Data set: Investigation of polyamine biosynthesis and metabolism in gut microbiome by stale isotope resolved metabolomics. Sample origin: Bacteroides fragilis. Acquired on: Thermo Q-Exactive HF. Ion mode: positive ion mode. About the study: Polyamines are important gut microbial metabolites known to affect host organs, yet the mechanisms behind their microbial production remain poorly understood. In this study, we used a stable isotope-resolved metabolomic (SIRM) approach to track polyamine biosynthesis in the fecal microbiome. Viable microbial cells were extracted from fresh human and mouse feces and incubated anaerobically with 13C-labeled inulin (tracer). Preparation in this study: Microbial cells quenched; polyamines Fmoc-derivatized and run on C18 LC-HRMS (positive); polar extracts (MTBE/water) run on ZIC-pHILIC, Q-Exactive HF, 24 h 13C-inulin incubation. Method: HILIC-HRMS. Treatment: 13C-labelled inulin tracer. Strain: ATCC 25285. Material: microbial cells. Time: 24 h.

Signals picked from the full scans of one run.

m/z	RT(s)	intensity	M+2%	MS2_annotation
455.4201	407	6.2e6	-
88.0761	409	5.2e6	-
72.0814	410	2.4e7	-
119.0900	414	1.7e7	-
72.0814	415	3.2e7	-
118.0862	417	3.4e8	-	C5H12NO2+
88.0762	417	5.4e6	-
72.0814	420	3.2e7	-
119.0897	420	1.9e7	-
72.0814	421	3.0e7	-
119.0900	422	1.4e7	-
116.0708	423	8.3e7	-
72.0814	424	2.5e7	-
130.0863	425	2.0e7	1	C6H12NO2+
119.0900	426	9.7e6	-
70.0658	432	4.8e6	-
116.0729	433	3.3e6	-
70.0657	434	6.1e6	-
88.0762	435	5.1e6	-
453.4044	438	4.9e6	-	C27H53N2O3+
88.0761	439	5.5e6	-
231.1337	442	8.9e6	-	C10H19N2O4+
121.0875	442	6.7e6	-
116.0706	443	5.1e8	1
117.0741	443	3.3e7	-
70.0657	443	8.7e6	-
100.0761	443	6.3e6	-
88.0763	447	3.4e6	-
116.0729	447	8.4e6	-
130.1590	448	3.5e6	-
189.1232	449	3.4e6	-
116.0751	450	3.5e6	-
70.0657	450	7.8e6	-
121.0875	452	5.3e6	-
116.0748	452	5.2e6	-
136.0756	454	5.0e6	-	C8H10NO+
88.0761	455	5.6e6	-
182.0810	461	9.7e7	-	Tyrosine, C9H11NO3 [M+H]+
158.0923	461	1.7e7	-	C6H12N3O2+
165.0546	461	7.3e6	-
166.0532	462	2.1e7	4
102.1280	462	4.5e6	-
118.0864	466	6.0e6	-
117.0744	466	4.6e6	-
162.1123	468	7.9e7	1	C7H16NO3+
260.1967	468	6.6e6	-
88.0762	469	5.8e6	-
102.1281	471	4.8e6	-
146.1175	471	4.7e6	-	C7H16NO2+
160.1332	471	3.6e6	-	C8H18NO2+
88.0762	477	5.4e6	-
256.0813	477	6.5e6	-
102.1280	477	4.6e6	-
339.3448	479	4.7e6	-
247.1287	479	3.5e6	-	C10H19N2O5+
246.1811	486	5.5e6	-	C11H24N3O3+
104.0709	488	6.3e6	-	C4H10NO2+
175.1077	490	7.0e6	-	C7H15N2O3+
88.0762	490	5.3e6	-
102.1281	490	4.4e6	-
102.1281	495	4.3e6	-
88.0762	497	5.1e6	-
102.1281	497	4.5e6	-
321.1716	498	8.0e6	-
212.0949	502	1.1e7	-	C7H18NO4S+
88.0761	502	5.7e6	-
168.0767	503	5.4e6	-
102.1280	505	4.5e6	-
132.1019	506	5.2e6	-	C6H14NO2+
120.0656	508	6.2e7	-	C4H10NO3+
102.0553	508	6.2e6	-
118.0864	509	3.6e6	-
120.0656	512	1.0e8	-	C4H10NO3+
132.1019	513	3.7e6	-	C6H14NO2+
88.0762	514	5.5e6	-
102.1280	514	4.5e6	-
74.0606	515	4.5e6	-
120.0656	518	1.2e8	1	C4H10NO3+
102.0553	518	1.2e7	-
246.1810	518	1.1e7	-	C11H24N3O3+
74.0606	518	5.1e6	-
252.1075	518	4.7e6	-	C9H18NO7+
74.0606	521	4.7e6	-
121.0689	522	4.9e6	-
74.0606	523	3.6e6	-
341.6846	524	5.2e6	-
284.0253	524	4.1e6	-	C8H14NO6S2+
146.0810	528	5.1e6	-	C6H12NO3+
90.0554	528	1.2e7	-
100.0760	531	7.1e6	-
258.1096	531	1.8e8	-
277.6555	531	1.3e7	-
102.1280	531	4.8e6	-
247.1398	531	4.7e6	-	C9H19N4O4+
110.0715	532	8.4e6	-	C5H8N3+
90.0554	534	4.2e7	-
156.0766	535	1.5e8	-	C6H10N3O2+
111.0555	535	8.6e6	-
108.0559	535	6.3e6	-	C5H6N3+
90.0554	536	5.6e7	-
110.0715	536	8.1e6	-	C5H8N3+
132.0655	536	6.4e6	-
174.0872	536	6.0e6	-	C6H12N3O3+
88.0761	539	4.7e6	-
90.0553	540	9.1e7	-
90.0553	545	1.4e8	-
129.0659	545	4.2e6	-	C5H9N2O2+
130.1590	546	3.3e6	-
90.0554	548	1.4e8	-
427.3889	548	6.6e6	-
102.1281	548	4.9e6	-
230.0956	549	3.8e6	-	C9H16N3O2S+
90.0553	550	1.5e8	-
132.0767	550	5.7e7	1	Creatine, C4H9N3O2 [M+H]+
90.0553	554	1.3e8	-
129.0659	554	1.9e7	-	C5H9N2O2+
229.1293	554	5.9e6	-	C9H17N4O3+
87.0445	558	6.1e6	-
102.1280	558	5.0e6	-
217.1293	558	3.2e6	-
129.0658	559	1.9e7	-	C5H9N2O2+
132.0656	559	3.4e6	-	C5H10NO3+
91.0587	559	3.3e6	-
219.0973	559	4.5e6	-	C8H15N2O5+
88.0761	560	5.5e6	-
102.1280	560	5.2e6	-
147.0763	562	5.0e6	-
470.2352	562	3.7e6	-
87.0445	563	1.6e7	-
86.0605	563	1.4e7	-
105.0742	565	6.2e6	-
87.0445	566	2.4e7	-
102.1280	566	4.6e6	-
285.6530	567	4.7e6	-
120.0657	567	3.4e6	-	C4H10NO3+
88.0761	569	5.4e6	-
87.0445	569	3.0e7	-
118.0864	570	3.6e6	-
286.1505	571	1.3e7	-
88.0761	571	5.4e6	-
102.1281	571	5.2e6	-
258.1446	572	5.0e6	2	C11H20N3O4+
86.0605	573	3.5e7	-
105.0742	573	1.5e7	-
146.0923	573	5.8e6	-	4-guanidinobutanoic acid, C5H11N3O2 [M+H]+
118.0864	573	3.4e6	-
87.0445	576	4.3e7	-
90.0554	577	4.1e6	-
102.1281	577	5.0e6	-
87.0445	580	6.2e7	-
69.0341	580	5.3e6	-
86.0605	583	5.9e7	-
104.0708	583	4.3e8	1	C4H10NO2+
87.0445	583	7.2e7	-
266.1231	583	6.5e6	-	C10H20NO7+
100.0760	583	6.3e6	-
69.0341	583	5.9e6	-
118.0864	583	4.8e6	-	C5H12NO2+
69.0341	585	5.7e6	-
69.0341	586	5.7e6	-
87.0445	587	6.6e7	-
86.0605	587	5.3e7	-	C4H8NO+
105.0744	587	2.2e7	-
104.0668	587	3.3e6	-
86.0605	591	5.5e7	-	C4H8NO+
106.0501	591	9.6e6	-
118.0864	591	6.4e6	-	C5H12NO2+
69.0341	591	5.7e6	-
216.0630	591	3.5e6	-
244.1653	594	5.8e6	-	C11H22N3O3+
88.0761	595	5.3e6	-
106.0501	597	1.6e7	-
272.1714	598	6.0e6	-
118.0864	598	5.4e6	-
102.1280	598	5.1e6	-
203.1137	598	4.8e6	-	C7H15N4O3+
434.1885	598	4.7e6	11
87.0446	600	2.3e7	-
76.0399	601	6.1e6	-
136.5894	601	7.3e6	-
102.1281	601	5.0e6	-
118.0864	601	4.4e6	-	C5H12NO2+
76.0399	603	4.8e6	-
329.1927	605	4.0e7	2
165.1001	605	1.5e7	-
301.1867	605	1.1e7	1
184.0732	605	6.1e6	-	C5H15NO4P [M]+
88.0761	605	5.9e6	-
176.1028	610	1.4e8	1
159.0763	610	2.5e7	-	C6H11N2O3+
102.1280	612	6.8e6	-
218.1497	616	4.1e6	-	C9H20N3O3+
102.1280	619	7.6e6	-
360.1495	623	2.5e7	3
88.0762	633	5.9e6	-
286.1507	643	8.5e6	2	C11H20N5O4+
102.1280	645	6.0e6	-
272.1350	645	5.0e6	2
178.0167	654	1.1e7	5	C5H8NO4S+
88.0761	656	5.8e6	-
88.0761	659	5.6e6	-
232.1402	667	3.7e6	-	C8H18N5O3+
219.1337	667	3.5e6	2
190.1185	668	5.3e6	-
218.1246	669	2.4e7	-	C7H16N5O3+
102.1280	673	5.6e6	-
102.1280	688	5.7e6	-
88.0761	694	5.8e6	-
102.1280	694	5.6e6	-
88.0761	702	5.8e6	-
88.0762	712	5.9e6	-
337.1712	712	6.3e6	2	C12H25N4O7+
88.0761	713	6.1e6	-
102.1280	726	6.0e6	-
277.1027	727	4.5e6	2
338.3411	731	1.9e7	-	C22H44NO+
88.0761	731	6.3e6	-	C4H10NO+
228.1704	731	3.2e6	-	C11H22N3O2+
88.0761	741	6.2e6	-	C4H10NO+
212.0948	743	1.4e7	-	C7H18NO4S+
100.0760	746	8.4e6	-
102.1280	747	4.8e6	-
100.0760	748	8.6e6	-
88.0761	748	6.5e6	-	C4H10NO+
102.1280	748	5.2e6	-
59.0611	749	3.4e6	-
226.1546	752	3.7e7	-	C11H20N3O2+
88.0761	754	6.3e6	-
227.1579	754	4.6e6	-
102.1280	756	4.9e6	-
88.0761	759	6.0e6	-
102.1280	759	4.9e6	-
59.0611	760	3.3e6	-
100.0760	764	8.8e6	-
88.0761	764	6.7e6	-
88.0761	768	6.8e6	-
104.0709	768	3.7e6	-	C4H10NO2+
59.0611	769	3.2e6	-
210.0606	769	6.4e6	2	C6H8O7 [M+NH4]+
215.0160	772	4.9e6	-
88.0762	774	6.2e6	-
383.3990	774	4.8e6	-
59.0611	777	3.4e6	-
381.1619	780	7.7e6	8
102.1280	781	5.2e6	-
59.0611	781	3.5e6	-
88.0761	782	6.4e6	-
59.0611	783	3.4e6	-
88.0761	785	6.3e6	-
175.1439	790	5.8e6	-	C8H19N2O2+
88.0761	792	6.5e6	-
59.0611	792	3.5e6	-
121.0648	799	1.1e7	-	C8H9O+
138.0912	799	8.8e6	-	C8H12NO+
59.0611	800	3.3e6	-
100.0760	807	8.1e6	-
100.0760	809	8.6e6	-
88.0761	809	6.9e6	-
102.1280	809	4.8e6	-
59.0611	810	3.3e6	-
109.1239	812	9.0e6	-
200.1391	813	1.3e7	-	C9H18N3O2+
102.1280	813	4.6e6	-
270.1920	813	3.8e6	-
104.1071	817	1.9e8	-
105.1106	817	1.3e7	-
109.1239	817	9.4e6	-
102.1280	817	4.4e6	-
88.0761	820	6.4e6	-
102.1280	820	4.6e6	-
109.1240	820	8.7e6	-
203.1500	822	8.1e6	-
102.1280	822	4.5e6	-
109.1240	824	7.5e6	-
88.0761	824	6.4e6	-
102.1280	824	4.5e6	-
88.0761	832	6.5e6	-
59.0611	833	3.6e6	-
104.1072	836	4.9e7	-	C5H14NO [M]+
102.1280	837	4.6e6	-	C6H16N+
88.0761	837	6.6e6	-
100.0760	839	8.7e6	-
88.0761	839	6.5e6	-
102.1280	839	4.5e6	-	C6H16N+
151.6254	840	8.9e6	-
356.6898	840	3.5e6	-
62.0607	843	3.7e6	-
62.0607	845	4.1e6	-
88.0761	846	6.6e6	-
102.1280	846	4.7e6	-
62.0607	847	4.1e6	2
88.0761	849	6.4e6	-
189.1595	853	1.3e7	-	Nepsilon,nepsilon,nepsilon-trimethyllysine, C9H20N2O2 [M+H]+
102.1280	854	4.6e6	-
59.0611	854	3.5e6	-
62.0607	856	3.3e6	-
230.1497	858	3.2e6	-	C10H20N3O3+
213.1231	858	3.3e6	1	C10H17N2O3+
59.0611	860	3.6e6	-
133.0971	865	2.6e7	-	C5H13N2O2+
116.0707	871	1.2e7	-	C5H10NO2+
88.0761	871	6.6e6	-
133.0971	872	3.7e7	-	C5H13N2O2+
186.1235	872	5.2e6	-
102.1280	872	4.9e6	-
115.0867	872	4.5e6	-	C5H11N2O+
59.0611	872	4.0e6	-
114.0551	878	3.4e6	-	C5H8NO2+
59.0611	880	3.8e6	-
246.1809	882	9.0e6	6
102.1280	883	4.6e6	-
100.0760	883	1.0e7	-
88.0761	883	6.7e6	-
88.0761	888	6.5e6	-
59.0611	890	3.7e6	-
254.1606	896	8.2e7	-
102.1280	896	5.1e6	-
118.0864	896	4.6e6	-
59.0611	899	4.1e6	-
88.0761	904	6.8e6	-
189.1344	904	4.9e6	-	Targinine, C7H16N4O2 [M+H]+
102.1280	904	4.8e6	-
112.0871	906	9.7e6	-	C5H9N3 [M+H]+
59.0611	906	3.7e6	-
59.0611	910	3.8e6	-
216.1341	910	3.2e6	-	C9H18N3O3+
102.1280	911	4.9e6	-
59.0611	915	3.6e6	-
59.0611	918	3.5e6	-
88.0761	918	6.5e6	-
102.1280	918	4.5e6	-
88.0762	919	6.0e6	-
88.0761	922	6.4e6	-
59.0611	930	3.7e6	-
102.1280	930	4.6e6	-
147.1127	933	9.6e6	-
84.0813	935	3.5e6	-
147.1126	936	2.1e7	-
84.0812	939	1.0e7	-
270.1557	939	8.2e6	-	C11H20N5O3+
102.1280	939	4.9e6	-
59.0611	942	3.4e6	-
84.0812	944	3.1e7	-
84.0812	946	4.8e7	-
88.0761	946	6.8e6	-
102.1280	947	3.9e6	-
84.0812	949	5.8e7	-
88.0761	949	6.6e6	-
88.0761	950	6.1e6	-
102.1280	950	4.5e6	-
118.0864	950	4.5e6	-
84.0812	950	6.4e7	-
148.1160	952	1.3e7	-
88.0761	953	6.2e6	-
85.0846	954	4.1e6	-
147.1125	955	1.7e8	-
128.0706	955	3.7e7	-	C6H10NO2+
130.0862	955	2.6e7	-
102.0916	955	1.4e7	-	C5H12NO+
100.0760	955	1.0e7	-
102.1280	955	4.4e6	-
293.2179	955	3.3e6	-
99.0920	955	9.8e6	-	C5H11N2+
84.0812	956	6.3e7	-
102.1280	958	4.0e6	-
88.0761	958	6.1e6	-
85.0846	960	3.3e6	-
84.0812	961	5.2e7	-
88.0761	961	5.6e6	-
147.1126	963	1.1e8	-
88.0761	963	5.9e6	-
102.1280	963	4.7e6	-
59.0611	967	3.3e6	-
84.0812	968	3.6e7	-
88.0761	969	6.8e6	-
102.1280	969	4.7e6	-
118.0864	969	4.6e6	-
59.0611	969	3.2e6	-
228.1453	969	1.8e7	-	C9H18N5O2+
84.0813	970	2.3e7	-
102.1280	971	4.2e6	-
88.0761	973	6.3e6	-
59.0611	973	3.4e6	-
102.1280	977	4.5e6	-
127.0979	978	3.3e6	-	C5H11N4+
59.0611	979	3.4e6	-
88.0761	981	6.5e6	-
102.1280	981	4.4e6	-
59.0611	982	3.2e6	-
59.0611	984	3.3e6	-
127.0978	986	2.4e7	-
84.0813	987	5.8e6	-
102.1280	989	5.1e6	-
118.0864	989	4.1e6	-
130.0975	990	5.7e7	-	C5H12N3O+
88.0761	990	6.7e6	-
128.0707	991	3.3e6	-
129.1135	992	4.6e6	-
176.1222	993	1.9e7	-
88.0761	993	6.3e6	-
